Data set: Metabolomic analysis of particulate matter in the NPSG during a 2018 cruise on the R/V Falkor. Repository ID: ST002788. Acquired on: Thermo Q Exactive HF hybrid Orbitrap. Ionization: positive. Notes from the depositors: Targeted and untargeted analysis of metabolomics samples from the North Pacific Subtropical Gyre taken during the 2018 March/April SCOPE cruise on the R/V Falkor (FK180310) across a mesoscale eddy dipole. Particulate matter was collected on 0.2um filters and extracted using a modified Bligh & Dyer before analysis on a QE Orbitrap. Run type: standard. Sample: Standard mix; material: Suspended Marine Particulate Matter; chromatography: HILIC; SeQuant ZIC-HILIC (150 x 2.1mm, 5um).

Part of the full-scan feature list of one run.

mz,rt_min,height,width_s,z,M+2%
151.087,18.51,3.7e4,179,-,-
145.934,18.53,3.3e4,200,-,-
209.154,18.54,4.4e4,147,-,-
397.971,18.54,3.5e4,64,-,-
95.050,18.56,9.8e4,15,-,-
234.185,18.56,4.8e4,23,-,-
96.056,18.57,3.8e4,39,-,-
84.045,18.57,3.4e4,78,-,-
72.045,18.61,3.4e4,22,-,-
98.978,18.62,3.9e4,36,-,-
112.062,18.65,3.9e4,28,-,-
185.154,18.65,3.7e4,168,-,-
105.034,18.67,3.5e4,11,-,-
95.050,18.68,9.5e4,8,-,-
141.139,18.68,3.4e4,18,-,-
523.896,18.71,3.8e4,54,-,-
253.965,18.73,5.5e4,139,-,-
122.968,18.73,4.1e4,10,-,-
95.050,18.74,9.3e4,7,-,-
502.915,18.77,3.4e4,35,-,-
96.081,18.79,3.7e4,22,-,-
210.058,18.80,3.7e4,73,-,-
137.056,18.83,3.7e4,86,-,-
151.035,18.85,4.0e4,258,-,-
95.050,18.90,9.7e4,7,-,-
225.984,18.96,3.4e4,9,-,-
143.040,18.99,3.7e4,160,-,-
135.102,19.00,4.7e4,267,-,-
105.066,19.00,3.5e4,26,-,-
238.988,19.02,1.1e5,255,-,-
85.077,19.03,1.3e5,4,-,-
103.087,19.03,7.7e4,7,-,-
171.138,19.08,3.9e4,53,-,-
95.050,19.13,9.3e4,11,-,-
144.052,19.14,4.6e4,84,-,-
96.081,19.14,3.9e4,128,-,-
240.986,19.16,3.7e4,156,-,-
151.097,19.16,3.5e4,118,-,-
136.112,19.20,3.4e4,123,-,-
239.985,19.23,1.2e5,257,-,-
